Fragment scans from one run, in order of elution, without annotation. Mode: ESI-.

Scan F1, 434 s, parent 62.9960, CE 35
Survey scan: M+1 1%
m/z  rel. int.
60.992  0.01
62.996  1.00

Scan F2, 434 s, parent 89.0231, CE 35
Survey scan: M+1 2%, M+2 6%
m/z  rel. int.
71.013  0.03
87.007  0.03
89.023  1.00

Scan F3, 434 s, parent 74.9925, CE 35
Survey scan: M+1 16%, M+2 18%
m/z  rel. int.
59.966  0.02
74.993  1.00

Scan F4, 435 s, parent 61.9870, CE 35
m/z  rel. int.
61.987  1.00
61.995  0.20

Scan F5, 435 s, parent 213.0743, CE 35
m/z  rel. int.
63.961  0.10
64.969  0.21
65.968  0.01
66.965  0.01
92.049  0.03
93.053  0.04
134.027  0.01
136.043  0.03
137.046  0.02
141.000  0.04
142.004  0.05
146.097  0.01
147.100  0.07
148.112  0.01
149.115  0.12
156.012  0.02
157.015  0.02
213.078  1.00

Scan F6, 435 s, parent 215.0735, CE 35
m/z  rel. int.
61.987  0.01
64.969  0.01
65.957  0.12
65.965  0.02
66.965  0.24
74.993  0.01
76.919  0.01
92.049  0.04
93.053  0.04
96.959  0.01
132.983  0.01
138.039  0.03
139.042  0.01
142.996  0.05
144.000  0.05
144.008  0.05
147.100  0.07
148.961  0.04
149.116  0.12
158.007  0.02
159.011  0.02
171.019  0.01
172.003  0.01
174.941  0.01
215.074  1.00

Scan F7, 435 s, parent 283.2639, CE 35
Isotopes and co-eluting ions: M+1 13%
m/z  rel. int.
189.102  0.01
283.264  1.00

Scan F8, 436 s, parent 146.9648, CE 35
m/z  rel. int.
61.987  1.00
105.044  0.02

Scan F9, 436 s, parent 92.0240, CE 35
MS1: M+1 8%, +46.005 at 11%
m/z  rel. int.
50.002  0.08
65.013  1.00
73.010  0.03
92.024  0.66

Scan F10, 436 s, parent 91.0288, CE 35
m/z  rel. int.
50.002  0.27
59.013  0.02
59.966  0.06
64.018  0.06
65.013  0.02
74.990  0.38
75.961  0.06
91.029  1.00

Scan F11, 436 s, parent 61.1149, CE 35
m/z  rel. int.
60.992  1.00

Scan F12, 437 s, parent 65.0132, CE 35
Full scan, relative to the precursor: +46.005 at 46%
m/z  rel. int.
62.963  0.01
65.013  1.00

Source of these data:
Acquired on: Q Exactive
Study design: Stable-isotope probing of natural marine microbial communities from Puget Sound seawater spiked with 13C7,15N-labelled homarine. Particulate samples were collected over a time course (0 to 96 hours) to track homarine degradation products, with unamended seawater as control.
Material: marine particulate matter on filter
Time: 6 hours
Setting: Puget Sound seawater, 8 m depth, summer
Treatment: 13C7,15N-labelled homarine
Method: HILIC negative mode DDA
Latitude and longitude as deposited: 48.15 N, 123.01 W
Dose: 90 nM
Study: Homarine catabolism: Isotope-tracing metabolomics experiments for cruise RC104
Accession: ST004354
